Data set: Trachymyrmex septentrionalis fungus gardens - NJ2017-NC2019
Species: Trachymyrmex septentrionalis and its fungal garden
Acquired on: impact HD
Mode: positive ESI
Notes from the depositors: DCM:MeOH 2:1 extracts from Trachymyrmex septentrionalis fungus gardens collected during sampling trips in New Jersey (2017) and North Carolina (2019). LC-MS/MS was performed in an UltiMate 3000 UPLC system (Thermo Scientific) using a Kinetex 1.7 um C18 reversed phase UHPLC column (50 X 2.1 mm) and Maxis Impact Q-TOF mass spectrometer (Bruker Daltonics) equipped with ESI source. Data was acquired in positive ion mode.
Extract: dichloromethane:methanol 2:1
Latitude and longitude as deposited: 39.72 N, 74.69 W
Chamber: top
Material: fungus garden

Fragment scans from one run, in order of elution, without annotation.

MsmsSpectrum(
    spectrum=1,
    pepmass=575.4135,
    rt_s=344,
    MZ=np.array([95.056, 119.060, 135.093, 137.108, 143.064, 153.069, 156.118, 184.054, 195.086, 221.100, 255.196, 265.129, 349.224, 393.346, 395.363, 556.356, 572.360, 573.378, 575.412]),
    intensity=np.array([363, 206, 157, 112, 111, 117, 143, 271, 134, 140, 145, 129, 316, 131, 131, 125, 185, 403, 10000])
)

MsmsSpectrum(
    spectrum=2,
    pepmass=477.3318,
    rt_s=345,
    MZ=np.array([79.023, 81.038, 91.026, 95.056, 109.037, 109.075, 121.075, 133.077, 137.036, 137.108, 147.093, 155.045, 163.090, 168.044, 171.097, 251.035, 307.097, 363.166, 369.310, 371.208, 413.338, 477.330]),
    intensity=np.array([1289, 1338, 1296, 1517, 1493, 1949, 1403, 1925, 4812, 1338, 1639, 1672, 1949, 1395, 1281, 3596, 3582, 2104, 1338, 2382, 1672, 10000])
)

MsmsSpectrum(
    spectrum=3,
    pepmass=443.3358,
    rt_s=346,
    MZ=np.array([95.056, 107.058, 109.074, 119.060, 121.076, 123.091, 133.077, 135.093, 145.078, 147.095, 149.111, 157.079, 159.096, 161.110, 175.092, 175.127, 201.146, 241.180, 427.346, 440.384, 441.387, 443.329]),
    intensity=np.array([399, 384, 533, 316, 637, 419, 340, 409, 345, 340, 426, 446, 518, 379, 319, 304, 342, 363, 319, 7559, 3877, 10000])
)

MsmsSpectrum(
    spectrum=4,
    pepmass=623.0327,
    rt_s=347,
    MZ=np.array([289.931, 290.915, 291.928, 331.944, 349.958, 351.951, 353.947, 381.344, 393.963, 399.357, 409.338, 413.972, 415.967, 427.351, 455.983, 457.979, 475.988, 477.985, 540.005, 541.007, 558.014, 623.031]),
    intensity=np.array([614, 425, 543, 1053, 395, 876, 403, 1147, 2358, 859, 482, 1425, 1295, 1579, 1841, 583, 2132, 3402, 9018, 911, 2965, 10000])
)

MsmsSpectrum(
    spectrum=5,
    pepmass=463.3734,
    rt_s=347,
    MZ=np.array([109.073, 123.091, 135.057, 147.095, 151.054, 157.079, 161.110, 177.071, 203.088, 207.013, 223.047, 224.048, 225.026, 226.027, 281.040, 284.998, 299.050, 300.049, 301.047, 381.346, 443.349, 461.318]),
    intensity=np.array([1552, 1437, 981, 996, 1274, 981, 1398, 1135, 1197, 1930, 3970, 1405, 7666, 2231, 2101, 1212, 10000, 3367, 1923, 1460, 1344, 2147])
)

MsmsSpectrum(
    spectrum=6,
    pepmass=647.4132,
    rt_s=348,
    MZ=np.array([119.061, 131.024, 145.077, 175.128, 184.054, 189.109, 215.055, 277.203, 319.120, 331.213, 333.195, 353.221, 435.230, 511.400, 539.180, 547.364, 585.411, 586.415, 611.242, 644.401, 645.426, 647.415]),
    intensity=np.array([508, 907, 418, 448, 3489, 406, 546, 508, 452, 455, 395, 568, 1238, 455, 399, 1223, 1595, 742, 418, 681, 1385, 10000])
)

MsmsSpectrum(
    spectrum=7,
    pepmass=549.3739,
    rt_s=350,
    MZ=np.array([95.055, 109.074, 118.062, 123.091, 145.007, 177.036, 184.054, 195.081, 229.129, 251.113, 319.215, 321.231, 337.262, 375.246, 377.258, 378.258, 410.352, 530.419, 546.351, 547.356, 547.485, 549.374]),
    intensity=np.array([201, 430, 175, 175, 145, 423, 453, 280, 168, 318, 249, 360, 143, 150, 486, 133, 258, 143, 193, 1274, 128, 10000])
)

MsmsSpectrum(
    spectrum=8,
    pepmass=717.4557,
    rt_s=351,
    MZ=np.array([109.074, 121.074, 184.054, 251.113, 333.197, 335.213, 349.187, 391.240, 491.261, 543.321, 545.344, 561.339, 563.355, 589.337, 591.343, 603.382, 605.401, 617.367, 619.377, 714.453, 715.444, 717.456]),
    intensity=np.array([1093, 1281, 7041, 948, 923, 1600, 1042, 1337, 1312, 1042, 1375, 1726, 3328, 1826, 961, 2361, 1243, 1274, 1149, 1111, 8091, 10000])
)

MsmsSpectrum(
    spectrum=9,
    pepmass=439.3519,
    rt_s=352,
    MZ=np.array([95.056, 107.057, 109.074, 119.059, 121.075, 133.077, 135.093, 137.109, 147.094, 149.110, 161.111, 163.127, 175.128, 189.145, 190.148, 191.161, 201.146, 203.162, 204.165, 205.178, 249.172, 439.351]),
    intensity=np.array([1250, 1188, 1960, 1530, 1935, 1711, 2201, 1206, 1836, 1755, 1409, 1191, 1217, 4978, 889, 5410, 1350, 10000, 1621, 1215, 964, 952])
)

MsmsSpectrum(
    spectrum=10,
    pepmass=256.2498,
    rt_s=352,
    MZ=np.array([88.045, 102.063, 111.090, 116.080, 130.096, 186.165, 256.250]),
    intensity=np.array([1173, 956, 181, 427, 332, 294, 10000])
)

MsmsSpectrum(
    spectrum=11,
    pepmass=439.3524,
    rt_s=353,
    MZ=np.array([95.056, 107.058, 109.074, 119.059, 121.075, 123.091, 133.077, 135.092, 147.093, 149.110, 161.111, 163.128, 175.128, 177.144, 189.145, 191.161, 192.164, 201.146, 203.162, 204.165, 205.177, 249.170]),
    intensity=np.array([1273, 1235, 1434, 1473, 1658, 851, 1216, 1969, 1990, 1500, 1001, 1146, 1031, 903, 3806, 5737, 900, 1123, 10000, 1968, 1844, 1147])
)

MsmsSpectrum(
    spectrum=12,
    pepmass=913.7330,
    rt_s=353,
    MZ=np.array([163.127, 175.127, 177.144, 189.145, 191.161, 192.163, 203.162, 204.165, 205.178, 217.179, 221.174, 235.153, 247.155, 249.171, 250.174, 393.345, 411.356, 412.360, 439.352, 440.355, 441.360, 457.363]),
    intensity=np.array([796, 475, 501, 761, 7656, 1240, 3452, 479, 977, 536, 471, 680, 557, 3469, 678, 1104, 8091, 2886, 10000, 3420, 625, 668])
)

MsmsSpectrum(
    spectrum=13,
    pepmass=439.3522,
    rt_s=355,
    MZ=np.array([95.056, 107.058, 109.074, 119.060, 121.075, 123.091, 133.077, 135.092, 147.094, 149.110, 153.070, 161.111, 163.127, 175.127, 189.145, 191.161, 192.165, 201.146, 203.162, 204.165, 205.177, 249.171]),
    intensity=np.array([1431, 1487, 1305, 1829, 1815, 1085, 2174, 1962, 1962, 1936, 811, 1559, 1538, 914, 4690, 4775, 1058, 1100, 10000, 1538, 2020, 1099])
)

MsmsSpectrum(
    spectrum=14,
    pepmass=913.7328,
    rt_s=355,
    MZ=np.array([163.127, 177.144, 189.146, 191.161, 192.164, 203.161, 205.177, 207.156, 217.179, 221.174, 231.195, 235.154, 247.155, 249.171, 250.174, 275.188, 393.345, 411.356, 412.359, 439.352, 440.357, 457.362]),
    intensity=np.array([808, 542, 876, 8247, 1293, 3208, 1163, 623, 695, 507, 615, 554, 604, 3496, 535, 491, 899, 8735, 2930, 10000, 3879, 826])
)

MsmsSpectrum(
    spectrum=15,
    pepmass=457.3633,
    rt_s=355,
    MZ=np.array([93.041, 95.057, 107.057, 109.074, 119.060, 121.075, 133.077, 135.093, 147.094, 149.110, 163.127, 175.128, 177.144, 189.146, 191.087, 191.160, 203.163, 231.196, 297.246, 315.221, 411.356, 412.359]),
    intensity=np.array([2246, 3730, 3257, 3232, 2949, 4248, 2446, 3389, 3354, 8521, 10000, 2212, 3735, 5293, 2788, 4565, 6660, 2500, 2397, 6240, 9224, 3550])
)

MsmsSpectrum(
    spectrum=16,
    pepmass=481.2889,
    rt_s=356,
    MZ=np.array([109.073, 140.047, 165.067, 168.044, 184.059, 355.216, 356.219, 357.226, 373.228, 479.310, 479.349, 481.288]),
    intensity=np.array([100, 125, 110, 144, 104, 4548, 1169, 117, 246, 357, 522, 10000])
)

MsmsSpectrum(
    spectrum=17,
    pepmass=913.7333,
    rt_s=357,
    MZ=np.array([163.126, 175.129, 177.144, 189.145, 191.161, 192.165, 203.161, 204.165, 205.178, 217.179, 221.173, 235.154, 247.155, 249.170, 250.174, 393.345, 411.356, 412.359, 413.365, 439.351, 440.356, 457.362]),
    intensity=np.array([881, 521, 704, 1018, 9175, 1150, 3840, 606, 1218, 700, 507, 754, 714, 3352, 565, 1532, 9443, 3140, 501, 10000, 3677, 725])
)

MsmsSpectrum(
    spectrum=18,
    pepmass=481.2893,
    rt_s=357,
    MZ=np.array([83.053, 123.092, 133.078, 139.053, 140.046, 151.126, 167.048, 168.044, 355.216, 356.220, 357.220, 373.226, 479.341, 479.414, 481.289]),
    intensity=np.array([103, 93, 114, 92, 111, 118, 116, 139, 4541, 1147, 101, 248, 566, 123, 10000])
)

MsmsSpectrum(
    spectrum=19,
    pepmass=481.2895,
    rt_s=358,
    MZ=np.array([109.074, 135.095, 140.047, 153.069, 165.068, 167.047, 168.045, 355.216, 356.218, 357.222, 373.226, 479.347, 481.288]),
    intensity=np.array([205, 123, 424, 166, 115, 159, 908, 5107, 1215, 229, 250, 644, 10000])
)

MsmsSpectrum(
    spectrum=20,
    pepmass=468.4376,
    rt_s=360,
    MZ=np.array([81.039, 85.034, 102.063, 123.091, 311.284, 312.288, 328.309, 329.316, 368.343, 369.349, 370.348, 412.374, 465.291, 465.329, 466.300, 466.329, 468.438]),
    intensity=np.array([279, 278, 1497, 613, 6436, 1405, 1794, 435, 10000, 2644, 445, 216, 341, 396, 264, 251, 5610])
)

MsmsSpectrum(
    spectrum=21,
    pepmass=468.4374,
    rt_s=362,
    MZ=np.array([85.035, 102.063, 109.075, 123.091, 311.284, 312.286, 328.310, 329.314, 368.344, 369.347, 370.352, 453.334, 466.332, 468.438]),
    intensity=np.array([264, 1261, 355, 533, 5674, 1063, 1196, 462, 10000, 2488, 494, 224, 263, 4966])
)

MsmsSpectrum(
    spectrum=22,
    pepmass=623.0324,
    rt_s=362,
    MZ=np.array([287.936, 289.933, 331.944, 351.950, 393.965, 395.959, 413.970, 415.968, 455.982, 457.979, 475.989, 477.986, 478.983, 540.004, 541.008, 558.016, 623.032]),
    intensity=np.array([535, 602, 1040, 776, 1940, 432, 1218, 1196, 1720, 512, 1908, 3542, 468, 9688, 736, 2911, 10000])
)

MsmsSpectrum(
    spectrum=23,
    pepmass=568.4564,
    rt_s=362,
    MZ=np.array([102.063, 123.091, 124.095, 311.284, 312.287, 328.311, 368.344, 369.348, 370.353, 394.361, 568.457]),
    intensity=np.array([429, 1737, 203, 2659, 692, 218, 10000, 2588, 372, 616, 2432])
)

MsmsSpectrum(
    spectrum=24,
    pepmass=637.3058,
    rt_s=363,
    MZ=np.array([147.094, 239.032, 295.098, 337.015, 338.018, 393.080, 394.084, 469.113, 470.115, 525.178, 526.182, 581.242, 582.245, 583.249, 637.306]),
    intensity=np.array([856, 510, 226, 2993, 401, 3489, 623, 875, 212, 4150, 1066, 10000, 3735, 743, 2964])
)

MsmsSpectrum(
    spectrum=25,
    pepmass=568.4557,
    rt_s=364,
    MZ=np.array([102.063, 123.091, 184.053, 311.284, 312.288, 328.310, 368.345, 369.348, 370.350, 394.360, 568.457]),
    intensity=np.array([692, 1669, 268, 3254, 745, 275, 10000, 2920, 249, 431, 2441])
)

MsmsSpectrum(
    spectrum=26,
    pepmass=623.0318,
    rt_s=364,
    MZ=np.array([289.932, 331.943, 351.952, 353.946, 373.957, 393.963, 413.970, 415.968, 455.982, 457.978, 475.989, 477.985, 540.004, 541.008, 558.015, 623.031]),
    intensity=np.array([579, 1007, 749, 416, 386, 1806, 1147, 1223, 1555, 630, 1979, 3319, 8971, 971, 2430, 10000])
)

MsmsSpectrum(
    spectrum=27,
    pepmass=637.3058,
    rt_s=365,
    MZ=np.array([147.094, 239.032, 295.098, 337.015, 338.018, 393.080, 394.084, 469.114, 470.117, 525.178, 526.181, 581.242, 582.245, 583.248, 637.305]),
    intensity=np.array([834, 597, 273, 3816, 449, 3975, 694, 936, 232, 4299, 1201, 10000, 3425, 573, 2812])
)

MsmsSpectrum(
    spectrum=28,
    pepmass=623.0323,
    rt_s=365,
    MZ=np.array([289.930, 331.943, 351.954, 353.948, 393.964, 413.972, 415.966, 455.982, 457.981, 475.991, 477.986, 540.004, 541.006, 558.014, 621.308, 623.031]),
    intensity=np.array([595, 865, 663, 471, 1608, 1027, 989, 1318, 551, 1903, 3198, 7997, 753, 2367, 405, 10000])
)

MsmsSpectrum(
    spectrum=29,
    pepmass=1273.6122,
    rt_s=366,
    MZ=np.array([525.180, 581.242, 582.246, 583.248, 637.305, 638.310, 639.312, 659.285]),
    intensity=np.array([310, 4294, 1279, 213, 10000, 3604, 677, 220])
)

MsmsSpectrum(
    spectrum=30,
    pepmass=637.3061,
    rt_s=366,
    MZ=np.array([147.094, 239.032, 295.098, 337.015, 338.018, 393.080, 394.084, 469.115, 470.117, 525.178, 526.182, 527.186, 581.242, 582.246, 583.248, 637.306]),
    intensity=np.array([897, 531, 269, 4111, 440, 4111, 663, 961, 212, 4370, 1237, 215, 10000, 3438, 544, 2727])
)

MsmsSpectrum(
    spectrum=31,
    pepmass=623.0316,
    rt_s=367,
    MZ=np.array([269.927, 287.934, 289.932, 331.945, 333.941, 351.951, 353.947, 373.955, 393.964, 413.970, 415.967, 433.149, 455.983, 457.978, 475.989, 477.987, 540.004, 541.008, 558.015, 565.247, 621.312, 623.032]),
    intensity=np.array([421, 440, 647, 1163, 384, 802, 388, 394, 1932, 1232, 1224, 416, 1630, 540, 1882, 3368, 8985, 725, 2543, 414, 2489, 10000])
)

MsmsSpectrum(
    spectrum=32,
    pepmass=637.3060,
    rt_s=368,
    MZ=np.array([133.075, 147.095, 161.113, 239.030, 295.097, 337.015, 338.018, 393.080, 394.082, 469.114, 525.177, 526.183, 581.241, 582.246, 583.252, 622.507, 634.424, 634.465, 635.290, 635.421, 635.489, 637.306]),
    intensity=np.array([348, 678, 276, 528, 262, 3413, 316, 4106, 636, 823, 4082, 1400, 10000, 2717, 506, 226, 384, 352, 761, 447, 375, 2385])
)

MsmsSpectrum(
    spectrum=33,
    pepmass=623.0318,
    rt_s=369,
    MZ=np.array([289.932, 331.944, 351.954, 353.947, 373.957, 393.964, 413.970, 415.966, 455.983, 457.980, 475.990, 477.984, 478.982, 540.004, 541.007, 558.013, 621.308, 623.031]),
    intensity=np.array([422, 931, 685, 475, 478, 1996, 1212, 1192, 1474, 512, 1798, 3391, 451, 8453, 1089, 2911, 1569, 10000])
)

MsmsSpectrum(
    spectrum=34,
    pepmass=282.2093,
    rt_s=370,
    MZ=np.array([134.072, 135.074, 170.077, 210.111, 211.118, 212.121, 282.209]),
    intensity=np.array([9082, 933, 228, 1051, 1154, 265, 10000])
)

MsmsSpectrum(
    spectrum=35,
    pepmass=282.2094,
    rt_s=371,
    MZ=np.array([134.072, 135.076, 170.076, 210.110, 211.118, 212.122, 282.209]),
    intensity=np.array([8413, 978, 257, 984, 1473, 269, 10000])
)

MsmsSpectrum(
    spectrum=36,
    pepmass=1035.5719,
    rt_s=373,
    MZ=np.array([259.156, 260.161, 489.203, 528.269, 545.269, 561.265, 562.264, 593.276, 693.364, 694.369, 709.357, 733.425, 766.427, 937.580, 969.576, 970.583, 971.580, 1002.572, 1003.577, 1004.582, 1032.705, 1035.574]),
    intensity=np.array([2893, 1487, 1571, 775, 849, 2029, 961, 2374, 1495, 1534, 931, 891, 1021, 773, 3364, 2668, 1562, 6318, 3672, 1357, 869, 10000])
)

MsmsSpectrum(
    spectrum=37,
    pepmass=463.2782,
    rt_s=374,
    MZ=np.array([93.040, 95.056, 105.042, 107.057, 123.092, 131.062, 133.077, 135.092, 145.077, 147.094, 149.110, 159.095, 161.114, 165.071, 173.112, 191.089, 355.215, 356.219, 373.232, 381.341, 427.347, 463.278]),
    intensity=np.array([113, 134, 164, 114, 127, 196, 148, 164, 202, 128, 134, 141, 107, 135, 104, 106, 3853, 795, 206, 115, 141, 10000])
)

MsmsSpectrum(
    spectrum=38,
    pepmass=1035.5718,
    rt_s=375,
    MZ=np.array([184.053, 259.155, 341.112, 489.207, 545.270, 561.266, 593.276, 637.300, 693.362, 694.367, 709.354, 937.588, 969.573, 970.581, 1002.575, 1003.582, 1004.578, 1031.687, 1032.709, 1033.637, 1033.704, 1035.570]),
    intensity=np.array([1519, 3391, 1620, 1704, 1288, 1305, 2671, 1153, 2188, 1726, 1361, 1598, 4763, 3931, 6406, 4358, 1299, 1884, 2881, 1901, 1777, 10000])
)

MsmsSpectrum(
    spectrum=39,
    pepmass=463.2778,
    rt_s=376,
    MZ=np.array([69.035, 93.040, 105.042, 107.058, 131.060, 133.077, 135.094, 147.093, 149.107, 161.113, 168.046, 177.033, 185.115, 199.133, 355.216, 356.219, 357.221, 373.228, 381.348, 427.351, 461.354, 463.278]),
    intensity=np.array([144, 202, 144, 171, 141, 261, 137, 141, 197, 168, 231, 145, 138, 158, 4260, 913, 199, 167, 155, 138, 213, 10000])
)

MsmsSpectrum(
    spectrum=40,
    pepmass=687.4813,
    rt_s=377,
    MZ=np.array([119.059, 184.055, 259.158, 277.203, 282.266, 317.202, 319.216, 321.226, 331.176, 333.193, 335.210, 375.244, 391.239, 517.347, 559.360, 560.363, 561.372, 573.374, 684.470, 684.525, 685.466, 687.482]),
    intensity=np.array([443, 1322, 395, 413, 401, 492, 1017, 328, 550, 467, 493, 482, 705, 341, 1072, 427, 691, 828, 524, 320, 9619, 10000])
)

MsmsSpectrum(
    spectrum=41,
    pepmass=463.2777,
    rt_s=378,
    MZ=np.array([81.038, 93.040, 109.074, 133.077, 135.093, 140.048, 145.076, 147.095, 152.046, 159.094, 161.109, 168.044, 199.128, 241.182, 247.230, 355.216, 356.219, 357.227, 373.227, 381.351, 426.369, 463.277]),
    intensity=np.array([181, 151, 256, 160, 260, 341, 266, 252, 185, 214, 162, 669, 163, 196, 155, 3594, 918, 153, 309, 235, 214, 10000])
)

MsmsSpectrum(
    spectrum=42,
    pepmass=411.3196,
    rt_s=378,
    MZ=np.array([95.055, 109.073, 123.090, 135.093, 137.108, 145.078, 147.057, 149.073, 159.095, 173.076, 174.079, 175.090, 183.096, 187.093, 191.088, 192.091, 213.109, 215.123, 227.125, 393.307, 394.311, 411.317]),
    intensity=np.array([526, 509, 392, 560, 383, 524, 373, 430, 560, 10000, 888, 1730, 441, 432, 8306, 1361, 722, 839, 475, 1432, 741, 1178])
)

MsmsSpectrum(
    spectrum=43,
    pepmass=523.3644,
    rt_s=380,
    MZ=np.array([109.076, 112.058, 121.073, 133.075, 152.054, 161.110, 179.086, 184.057, 184.079, 208.040, 211.077, 215.117, 313.265, 319.215, 440.361, 463.344, 484.368, 520.362, 520.434, 521.371, 521.445, 523.370]),
    intensity=np.array([554, 207, 228, 347, 293, 357, 326, 388, 300, 230, 497, 212, 461, 409, 197, 241, 432, 414, 1118, 931, 1113, 10000])
)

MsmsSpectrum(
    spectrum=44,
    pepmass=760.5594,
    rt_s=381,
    MZ=np.array([94.035, 126.066, 138.067, 156.080, 184.054, 249.097, 257.212, 272.245, 273.208, 274.240, 275.223, 278.235, 290.236, 291.236, 308.248, 411.356, 429.367, 546.482, 562.478, 580.490, 757.487, 758.494]),
    intensity=np.array([1028, 1273, 5483, 1343, 3860, 1261, 1399, 3457, 2118, 1549, 1154, 1109, 2512, 1249, 2373, 2654, 2883, 1526, 1149, 2175, 10000, 5337])
)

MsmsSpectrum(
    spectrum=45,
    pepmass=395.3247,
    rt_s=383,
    MZ=np.array([145.079, 157.080, 159.095, 169.079, 175.090, 183.096, 185.112, 195.097, 197.114, 207.098, 208.107, 209.115, 211.131, 222.123, 223.132, 235.132, 236.137, 249.149, 250.156, 251.164, 375.297, 376.299]),
    intensity=np.array([2177, 6611, 2281, 1906, 1960, 2546, 2196, 2666, 3318, 2732, 2371, 5483, 4321, 2046, 3533, 7241, 1991, 10000, 8013, 5596, 7031, 2172])
)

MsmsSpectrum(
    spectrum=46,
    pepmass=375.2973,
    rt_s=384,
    MZ=np.array([69.037, 157.080, 159.094, 183.096, 193.083, 195.098, 207.100, 208.106, 209.116, 211.131, 220.108, 221.116, 222.123, 223.131, 234.125, 235.133, 236.138, 249.149, 250.157, 251.164, 252.169, 375.297]),
    intensity=np.array([1848, 5474, 1475, 1091, 1023, 2805, 1299, 1903, 3538, 2153, 1013, 1555, 1318, 3206, 1946, 6997, 1403, 7007, 8086, 4502, 1273, 10000])
)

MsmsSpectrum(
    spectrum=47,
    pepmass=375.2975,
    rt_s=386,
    MZ=np.array([157.079, 169.080, 183.098, 193.083, 195.098, 196.104, 197.114, 207.100, 208.107, 209.114, 210.120, 211.130, 221.114, 222.123, 223.132, 234.125, 235.133, 236.137, 249.149, 250.157, 251.164, 375.297]),
    intensity=np.array([3979, 937, 1008, 1121, 2810, 1027, 1805, 1619, 2063, 3613, 1235, 2205, 1835, 1504, 3325, 2223, 7588, 1519, 7529, 8462, 5020, 10000])
)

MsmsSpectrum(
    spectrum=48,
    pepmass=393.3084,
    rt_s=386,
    MZ=np.array([157.079, 159.095, 175.092, 181.082, 183.098, 195.098, 197.114, 207.099, 208.106, 209.115, 211.131, 221.115, 222.123, 223.132, 234.124, 235.132, 236.136, 249.149, 250.156, 251.164, 375.297, 376.300]),
    intensity=np.array([4822, 1543, 1268, 1310, 1427, 3555, 1733, 2415, 2406, 4468, 2163, 2358, 1458, 4058, 2820, 7197, 1819, 10000, 8306, 6655, 8823, 2290])
)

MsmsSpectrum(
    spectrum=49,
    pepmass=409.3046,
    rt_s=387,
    MZ=np.array([83.055, 95.056, 107.057, 109.073, 119.060, 121.075, 133.077, 135.092, 145.079, 147.094, 159.095, 161.111, 173.076, 183.097, 185.113, 189.143, 191.087, 195.102, 197.113, 363.296, 391.293, 409.305]),
    intensity=np.array([5347, 5366, 4934, 4265, 4395, 6387, 6904, 8267, 4893, 7490, 7988, 8052, 10000, 6104, 4265, 6494, 6128, 5586, 4395, 4783, 6860, 7729])
)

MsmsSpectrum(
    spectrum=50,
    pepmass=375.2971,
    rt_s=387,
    MZ=np.array([157.079, 181.082, 183.097, 193.083, 195.098, 196.106, 197.113, 207.098, 208.108, 209.114, 210.121, 211.131, 221.115, 222.123, 223.131, 234.126, 235.133, 236.139, 249.149, 250.157, 251.164, 375.298]),
    intensity=np.array([3936, 861, 1349, 881, 3269, 1072, 1176, 1155, 1466, 3767, 905, 1853, 1235, 1102, 3296, 1680, 6421, 1663, 6802, 6660, 3577, 10000])
)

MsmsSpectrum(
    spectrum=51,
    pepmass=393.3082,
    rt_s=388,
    MZ=np.array([107.058, 157.079, 159.095, 183.098, 193.081, 195.099, 197.114, 207.099, 208.106, 209.115, 211.129, 221.115, 222.123, 223.132, 234.124, 235.133, 236.138, 249.149, 250.156, 251.164, 375.297, 376.300]),
    intensity=np.array([1293, 5752, 1509, 1243, 1119, 4077, 1570, 2120, 1868, 4041, 1995, 1715, 1385, 4160, 1998, 6011, 1987, 10000, 7729, 5723, 8965, 2059])
)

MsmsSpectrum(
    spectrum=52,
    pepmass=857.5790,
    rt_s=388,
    MZ=np.array([135.093, 155.085, 184.055, 190.031, 227.111, 259.155, 277.204, 335.214, 545.341, 546.349, 561.336, 685.464, 713.459, 729.466, 731.470, 732.475, 745.493, 839.566, 853.544, 854.553, 855.563, 857.580]),
    intensity=np.array([406, 352, 1248, 457, 425, 723, 369, 479, 702, 331, 465, 315, 640, 355, 786, 322, 420, 361, 385, 1664, 5459, 10000])
)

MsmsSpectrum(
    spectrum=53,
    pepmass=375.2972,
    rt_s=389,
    MZ=np.array([69.038, 142.057, 157.080, 159.096, 183.097, 195.099, 197.114, 207.099, 209.115, 210.121, 211.131, 221.115, 222.124, 223.133, 234.123, 235.134, 236.138, 249.149, 250.157, 251.164, 252.170, 375.297]),
    intensity=np.array([1322, 1353, 7881, 3140, 1365, 4238, 2211, 1648, 4868, 1896, 3110, 1877, 1552, 3435, 2379, 8350, 1884, 9106, 8179, 5210, 1310, 10000])
)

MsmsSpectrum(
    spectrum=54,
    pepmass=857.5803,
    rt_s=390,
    MZ=np.array([109.074, 184.055, 227.113, 275.187, 279.218, 293.200, 545.347, 561.341, 669.470, 713.455, 727.442, 729.461, 731.474, 732.473, 743.477, 745.486, 769.497, 809.560, 841.588, 854.555, 855.562, 857.577]),
    intensity=np.array([498, 1516, 442, 407, 548, 340, 936, 592, 386, 592, 412, 714, 637, 424, 338, 396, 487, 355, 375, 1486, 8628, 10000])
)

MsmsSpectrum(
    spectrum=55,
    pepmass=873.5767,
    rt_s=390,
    MZ=np.array([184.053, 259.156, 293.200, 335.213, 545.348, 593.270, 687.441, 701.460, 703.485, 713.465, 715.458, 717.459, 718.458, 719.477, 745.471, 757.486, 773.482, 774.487, 869.578, 870.577, 871.587, 873.586]),
    intensity=np.array([1398, 876, 784, 765, 1226, 864, 931, 833, 829, 1045, 787, 2991, 1278, 743, 1030, 1232, 1788, 1254, 1097, 2783, 10000, 7671])
)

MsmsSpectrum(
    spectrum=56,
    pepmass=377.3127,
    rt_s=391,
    MZ=np.array([83.054, 107.057, 121.076, 142.054, 149.111, 157.079, 158.082, 159.096, 160.099, 171.096, 183.099, 195.099, 197.113, 199.132, 209.114, 223.131, 237.150, 251.165, 252.172, 253.179, 375.297, 377.312]),
    intensity=np.array([761, 943, 500, 1001, 669, 10000, 1345, 5884, 503, 598, 693, 527, 1048, 674, 709, 627, 508, 1093, 1027, 1077, 951, 6558])
)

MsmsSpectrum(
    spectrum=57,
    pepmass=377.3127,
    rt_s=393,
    MZ=np.array([81.039, 93.040, 107.059, 121.075, 142.054, 149.110, 157.079, 158.084, 159.095, 160.098, 171.095, 183.097, 197.115, 209.116, 211.131, 223.132, 225.148, 237.147, 251.164, 252.174, 253.181, 377.312]),
    intensity=np.array([620, 643, 614, 612, 795, 962, 10000, 1501, 5781, 646, 1177, 928, 991, 831, 717, 757, 742, 806, 853, 1107, 995, 6997])
)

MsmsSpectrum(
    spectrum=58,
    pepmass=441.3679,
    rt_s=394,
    MZ=np.array([95.056, 107.058, 109.074, 121.075, 123.091, 133.077, 135.093, 137.108, 149.073, 149.111, 161.111, 175.127, 177.144, 189.145, 191.160, 215.162, 233.174, 235.155, 287.225, 288.228, 423.355, 441.368]),
    intensity=np.array([428, 306, 409, 400, 325, 313, 725, 266, 671, 287, 300, 310, 464, 464, 533, 391, 676, 464, 1475, 296, 340, 10000])
)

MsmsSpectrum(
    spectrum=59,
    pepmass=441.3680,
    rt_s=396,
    MZ=np.array([95.057, 107.058, 109.074, 121.075, 123.091, 133.077, 135.092, 137.109, 147.094, 149.073, 149.110, 175.128, 177.144, 189.145, 191.160, 215.162, 233.175, 235.154, 287.225, 288.228, 423.357, 441.368]),
    intensity=np.array([521, 342, 420, 439, 391, 290, 717, 313, 298, 862, 357, 401, 464, 524, 614, 383, 773, 540, 1420, 358, 413, 10000])
)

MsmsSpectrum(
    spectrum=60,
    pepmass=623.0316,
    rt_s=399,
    MZ=np.array([289.932, 329.948, 331.945, 351.952, 353.946, 393.965, 395.958, 413.970, 415.969, 455.983, 457.980, 475.990, 477.984, 540.004, 541.006, 558.016, 559.016, 623.032]),
    intensity=np.array([683, 447, 949, 561, 392, 1848, 411, 1247, 1188, 1749, 526, 1880, 3276, 8439, 1160, 2779, 370, 10000])
)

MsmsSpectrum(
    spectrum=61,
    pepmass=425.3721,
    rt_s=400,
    MZ=np.array([95.056, 107.057, 109.074, 121.076, 123.090, 133.077, 135.093, 137.106, 145.078, 147.093, 149.110, 161.111, 163.128, 175.129, 189.145, 191.160, 203.162, 205.178, 217.177, 271.231, 407.358, 425.372]),
    intensity=np.array([4724, 5396, 10000, 8140, 5356, 6558, 8667, 4766, 4309, 5112, 6743, 7930, 4456, 5381, 7485, 4294, 5493, 3953, 4741, 4172, 4546, 4790])
)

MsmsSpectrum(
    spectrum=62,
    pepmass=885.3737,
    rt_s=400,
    MZ=np.array([109.075, 119.059, 401.334, 455.099, 515.239, 571.164, 575.263, 576.266, 649.213, 650.215, 689.248, 690.250, 731.477, 741.493, 767.292, 768.293, 807.323, 808.329, 881.582, 882.578, 883.589, 885.372]),
    intensity=np.array([1213, 7235, 2460, 1435, 2277, 1311, 8861, 2870, 3527, 1410, 3768, 1909, 1264, 2208, 7220, 3021, 3989, 3276, 2362, 2632, 8555, 10000])
)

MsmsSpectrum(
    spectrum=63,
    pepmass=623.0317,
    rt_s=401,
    MZ=np.array([289.933, 290.917, 331.944, 351.950, 353.947, 393.964, 413.971, 415.966, 455.984, 457.979, 475.989, 477.986, 540.004, 541.008, 558.016, 623.031]),
    intensity=np.array([515, 395, 996, 753, 395, 1932, 1101, 1085, 1706, 579, 1823, 3307, 8539, 1009, 2888, 10000])
)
